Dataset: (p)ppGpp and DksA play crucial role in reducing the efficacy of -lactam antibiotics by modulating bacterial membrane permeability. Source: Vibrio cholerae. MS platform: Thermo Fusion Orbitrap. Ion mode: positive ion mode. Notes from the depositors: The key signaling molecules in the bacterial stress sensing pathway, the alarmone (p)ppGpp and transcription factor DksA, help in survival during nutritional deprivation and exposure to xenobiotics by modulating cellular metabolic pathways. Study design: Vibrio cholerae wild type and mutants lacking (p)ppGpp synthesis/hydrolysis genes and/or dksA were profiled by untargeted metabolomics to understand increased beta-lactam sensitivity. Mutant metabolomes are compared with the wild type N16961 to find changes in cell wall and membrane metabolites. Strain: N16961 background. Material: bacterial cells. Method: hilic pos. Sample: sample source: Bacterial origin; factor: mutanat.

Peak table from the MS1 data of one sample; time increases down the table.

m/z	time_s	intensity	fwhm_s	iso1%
403.1108	1168	3.2e4	9	17
387.1368	1168	1.0e4	7	-
477.0434	1168	9.9e3	7	-
320.8402	1168	6.1e3	50	-
194.1176	1171	3.7e4	454	-
332.1623	1171	3.4e4	12	27
150.1125	1171	1.9e4	69	-
175.1635	1171	1.1e4	90	-
176.0932	1171	9.3e3	48	-
332.2797	1171	8.9e3	12	-
134.0635	1171	7.2e3	114	-
564.3380	1171	7.2e3	7	-
534.2909	1171	7.0e3	12	-
376.3059	1171	5.6e3	7	-
572.4370	1173	2.3e4	11	-
616.4632	1173	2.1e4	9	-
818.3593	1173	1.8e4	9	-
194.1539	1173	1.4e4	18	-
748.5417	1173	1.3e4	7	-
314.2690	1173	1.0e4	14	-
173.0822	1173	7.2e3	27	-
331.0023	1173	7.0e3	14	-
600.4682	1175	6.5e4	9	28
484.2542	1175	6.2e4	9	32
702.5363	1175	5.5e4	9	38
644.4945	1175	5.0e4	9	-
746.5625	1175	3.7e4	9	48
688.5205	1175	3.3e4	7	37
732.5470	1175	2.5e4	9	-
528.4108	1175	2.3e4	9	-
790.5887	1175	2.2e4	9	-
484.3845	1175	2.1e4	7	-
329.0052	1175	2.1e4	16	-
327.0082	1175	1.8e4	18	-
228.1958	1175	1.8e4	11	-
440.3583	1175	1.8e4	9	-
660.4894	1175	1.8e4	7	-
532.3844	1175	1.5e4	9	-
278.1751	1175	1.5e4	12	-
620.4375	1175	1.5e4	11	-
396.3320	1175	1.5e4	7	-
288.2534	1175	1.4e4	12	-
577.3714	1175	1.2e4	7	-
330.2640	1175	1.2e4	11	-
752.5156	1175	1.1e4	7	-
310.2013	1175	1.1e4	14	-
212.1645	1175	1.1e4	14	-
267.1720	1175	9.8e3	7	-
505.1836	1175	9.6e3	12	-
454.3740	1175	9.3e3	11	-
804.6044	1175	7.9e3	7	-
294.2065	1175	7.8e3	11	-
498.4003	1175	7.6e3	7	-
368.2199	1175	6.1e3	12	-
262.1914	1175	5.8e3	9	-
434.3126	1175	4.9e3	14	-
584.4733	1176	6.5e4	9	31
432.2382	1176	5.6e4	9	31
394.3528	1176	5.2e4	9	26
424.3633	1176	5.1e4	9	-
205.0859	1176	4.7e4	11	-
628.4997	1176	4.6e4	9	41
502.3738	1176	3.7e4	9	25
546.4001	1176	3.6e4	9	-
371.3266	1176	3.6e4	9	-
590.4263	1176	3.5e4	7	-
380.3371	1176	3.4e4	9	-
672.5258	1176	3.2e4	9	45
473.2647	1176	3.1e4	9	33
169.1336	1176	3.1e4	30	-
634.4526	1176	2.8e4	7	39
415.2116	1176	2.3e4	11	-
346.2772	1176	2.3e4	9	-
458.3476	1176	2.3e4	7	-
716.5518	1176	2.1e4	7	-
678.4787	1176	2.1e4	9	-
208.1696	1176	1.9e4	12	-
238.1802	1176	1.8e4	14	-
591.3870	1176	1.7e4	7	-
503.3345	1176	1.7e4	9	-
547.3607	1176	1.6e4	7	-
722.5051	1176	1.6e4	9	-
635.4132	1176	1.5e4	7	-
576.4107	1176	1.5e4	9	-
209.1648	1176	1.5e4	11	-
210.1852	1176	1.5e4	14	-
760.5780	1176	1.4e4	7	-
459.3085	1176	1.4e4	7	-
488.3582	1176	1.3e4	7	-
191.1040	1176	1.3e4	62	-
458.3842	1176	1.2e4	9	-
316.2847	1176	1.2e4	11	-
377.3263	1176	1.2e4	7	-
403.2326	1176	1.2e4	7	-
223.0965	1176	1.2e4	14	-
533.3453	1176	1.1e4	7	-
453.1676	1176	1.1e4	7	-
414.3216	1176	9.8e3	7	-
452.3947	1178	5.9e4	9	32
293.1747	1178	4.7e4	11	21
315.1227	1178	3.8e4	9	-
353.0786	1178	3.7e4	9	-
149.0598	1178	3.3e4	9	-
408.3685	1178	3.3e4	14	-
343.1541	1178	3.3e4	9	-
332.1493	1178	3.1e4	9	-
307.1904	1178	2.6e4	11	-
163.0754	1178	2.4e4	9	-
428.3372	1178	2.0e4	9	-
360.1806	1178	1.8e4	9	-
364.3422	1178	1.6e4	16	-
306.3003	1178	1.5e4	100	-
381.1101	1178	1.4e4	9	-
399.3582	1178	1.2e4	9	-
151.0965	1178	1.2e4	82	-
331.1307	1178	1.2e4	9	-
313.1435	1178	1.2e4	9	-
272.2584	1178	1.2e4	12	-
320.3160	1178	8.5e3	23	-
336.3261	1178	8.3e3	12	-
351.3299	1178	7.6e3	27	-
466.2931	1178	7.3e3	11	-
347.3157	1178	6.0e3	9	-
334.7903	1178	5.4e3	123	-
134.0713	1178	4.7e3	18	-
388.3422	1180	3.0e4	14	25
318.2065	1180	1.7e4	9	-
352.3211	1180	1.7e4	14	-
507.2281	1180	1.7e4	7	-
701.0054	1180	1.3e4	7	-
300.2898	1180	1.3e4	11	-
402.9557	1180	1.2e4	11	-
404.9556	1180	1.1e4	9	-
237.1962	1180	1.1e4	14	-
425.3051	1180	1.0e4	11	-
356.3160	1180	1.0e4	11	-
88.0217	1180	1.0e4	9	-
269.0271	1180	9.8e3	7	-
381.2173	1180	6.7e3	7	-
410.3742	1180	6.6e3	9	-
367.2381	1182	6.1e4	11	21
384.3473	1182	5.0e4	14	25
251.9811	1182	4.3e4	14	-
394.3084	1182	4.2e4	12	22
409.2716	1182	3.9e4	14	24
414.4055	1182	3.2e4	14	-
422.3032	1182	2.4e4	18	-
442.4005	1182	2.1e4	18	35
253.9795	1182	1.5e4	12	-
362.9740	1182	1.4e4	11	-
310.3105	1182	8.9e3	18	-
541.3923	1182	6.2e3	14	-
311.1643	1182	6.0e3	9	-
429.2403	1184	3.5e4	14	32
125.1074	1184	2.4e4	25	-
457.2716	1184	1.0e4	18	-
224.1071	1184	1.0e4	11	-
235.1231	1184	9.4e3	11	-
170.1540	1184	8.9e3	28	-
641.4447	1184	8.9e3	7	-
416.3736	1184	8.6e3	12	-
449.3376	1184	8.2e3	11	-
399.3471	1184	8.1e3	16	-
269.0995	1184	7.7e3	35	-
384.7723	1184	7.1e3	20	-
243.1830	1184	6.9e3	11	-
146.0812	1184	6.7e3	12	-
484.6528	1184	5.4e3	62	-
569.3638	1185	1.8e4	16	39
447.3472	1185	1.1e4	18	-
123.0918	1185	7.7e3	208	-
98.0714	1185	7.5e3	43	-
531.4079	1187	4.2e4	18	31
444.4050	1187	1.4e4	25	-
426.6944	1187	8.9e3	83	-
101.0962	1187	5.0e3	62	-
353.2225	1189	5.0e4	14	22
427.3784	1189	1.6e4	27	36
465.3342	1189	7.4e3	11	-
462.3613	1191	1.7e4	20	35
483.2907	1191	1.1e4	28	-
169.0761	1191	6.6e3	12	-
156.1383	1191	5.3e3	23	-
98.9190	1191	4.7e3	12	-
181.1700	1192	6.2e4	18	13
388.7202	1192	5.5e3	59	-
403.1108	1192	5.3e3	12	-
237.2326	1194	1.7e4	12	-
708.5116	1194	9.7e3	18	-
203.0855	1194	7.9e3	78	-
372.7462	1194	7.4e3	69	-
276.8316	1194	7.1e3	53	-
538.1625	1194	4.9e3	46	-
75.0554	1194	4.8e3	14	-
195.1856	1196	6.4e4	12	14
721.5069	1196	6.3e4	23	49
701.4096	1196	3.4e4	20	43
223.2169	1196	1.8e4	12	-
209.2013	1196	1.5e4	16	-
612.1818	1196	5.4e3	55	-
